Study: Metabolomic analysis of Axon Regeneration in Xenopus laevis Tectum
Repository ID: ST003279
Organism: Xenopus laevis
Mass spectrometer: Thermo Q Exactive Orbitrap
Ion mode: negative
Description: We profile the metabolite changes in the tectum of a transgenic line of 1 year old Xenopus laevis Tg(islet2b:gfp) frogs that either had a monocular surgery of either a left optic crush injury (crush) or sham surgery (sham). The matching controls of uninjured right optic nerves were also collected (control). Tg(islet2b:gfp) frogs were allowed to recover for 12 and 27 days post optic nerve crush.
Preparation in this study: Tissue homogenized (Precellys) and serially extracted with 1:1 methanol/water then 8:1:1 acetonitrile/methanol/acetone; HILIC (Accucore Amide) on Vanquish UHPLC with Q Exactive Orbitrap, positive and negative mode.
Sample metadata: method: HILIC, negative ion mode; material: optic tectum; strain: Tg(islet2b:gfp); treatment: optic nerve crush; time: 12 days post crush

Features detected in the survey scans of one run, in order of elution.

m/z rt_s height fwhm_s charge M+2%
125.8991 153 6.6e3 5 - -
167.9310 153 6.6e3 6 - -
273.8273 153 6.4e3 6 - -
157.8702 153 6.3e3 16 - -
181.8367 153 6.1e3 7 - -
301.7693 153 6.0e3 6 - -
423.2072 153 5.7e3 10 - -
221.8522 153 5.6e3 6 - -
71.5203 153 5.5e3 5 - -
249.9420 153 5.3e3 20 - -
197.8000 153 4.9e3 14 - -
252.1087 153 4.9e3 28 - -
248.8871 153 4.9e3 7 - -
195.8167 153 4.9e3 8 - -
179.8401 153 4.8e3 19 - -
408.1793 153 4.6e3 6 - -
128.9585 157 3.5e4 4 - -
181.0360 157 3.1e4 4 - -
129.9747 157 1.5e4 4 - -
265.1481 157 6.9e3 28 - -
301.1002 157 5.4e3 10 - -
180.8129 157 5.2e3 12 - -
789.3784 157 4.5e3 8 - -
200.1188 158 7.1e4 8 1 -
134.8650 158 5.9e4 13 - -
219.0966 158 5.6e4 9 1 -
84.9499 158 5.2e4 5 - -
255.8222 158 4.5e4 9 - -
173.0844 158 3.7e4 8 1 -
134.0462 158 2.8e4 5 - -
172.0911 158 2.4e4 10 1 21
259.8164 158 1.8e4 8 - -
345.1835 158 1.8e4 8 - -
231.9315 158 1.5e4 6 - -
232.1090 158 1.3e4 10 - -
215.1379 158 1.3e4 9 - -
155.8733 158 9.5e3 8 - -
208.7861 158 8.4e3 6 - -
286.0892 158 8.2e3 5 - -
383.1574 158 8.0e3 8 - -
288.0879 158 7.6e3 6 - -
190.0537 158 7.5e3 6 - -
245.9473 158 6.1e3 9 - -
270.0654 158 6.1e3 18 - -
180.0520 158 5.3e3 10 - -
315.1158 158 4.9e3 4 - -
172.1099 158 4.5e3 5 - -
212.9788 159 8.3e4 17 - -
132.8668 159 8.2e4 7 - -
135.9700 159 2.2e4 3 - -
246.1248 159 1.5e4 8 - -
105.9592 159 1.1e4 7 - -
392.1926 159 9.2e3 8 - -
110.9989 159 8.1e3 26 - -
254.0802 159 5.7e3 10 - -
172.0932 159 5.1e3 12 - -
209.0613 159 4.4e3 28 - -
139.0010 162 4.0e4 4 - -
172.0836 162 2.4e4 22 - -
134.0462 162 2.3e4 3 - -
172.0841 162 1.6e4 8 - -
298.0966 162 9.9e3 9 - -
197.8026 162 7.0e3 8 - -
162.9020 162 6.6e3 9 - -
188.8969 162 5.0e3 10 - -
190.9279 163 6.8e4 9 - -
164.8353 163 6.4e4 7 - -
257.8193 163 5.2e4 9 - -
137.0082 163 3.5e4 6 - -
171.0072 163 2.8e4 9 - -
381.1604 163 2.6e4 9 1 -
248.9605 163 2.4e4 4 - -
129.9748 163 1.9e4 4 - -
218.1030 163 1.9e4 8 - -
316.9482 163 1.5e4 5 - -
146.9651 163 9.7e3 6 - -
264.9346 163 9.0e3 7 - -
236.0958 163 8.8e3 27 - -
203.0183 163 8.4e3 4 - -
173.0042 163 7.4e3 5 - -
182.8960 163 7.1e3 10 - -
384.9359 163 6.7e3 17 - -
332.9222 163 6.1e3 7 - -
163.8387 163 5.9e3 10 - -
126.8800 163 5.5e3 5 - -
339.2002 163 5.2e3 14 - -
284.0811 163 5.1e3 9 - -
91.0042 164 1.8e4 6 - -
82.9706 165 7.7e4 5 - -
352.0728 165 4.2e4 15 1 -
84.9894 165 1.6e4 3 - -
248.9732 165 6.2e3 19 - -
107.9927 166 1.1e5 4 - -
134.8639 166 1.1e5 7 - -
187.8605 166 9.1e4 7 - -
186.0014 166 8.5e4 10 - -
84.9499 166 7.7e4 8 - -
128.9586 166 6.8e4 7 - -
135.0303 166 5.8e4 3 - -
189.8576 166 5.0e4 4 - -
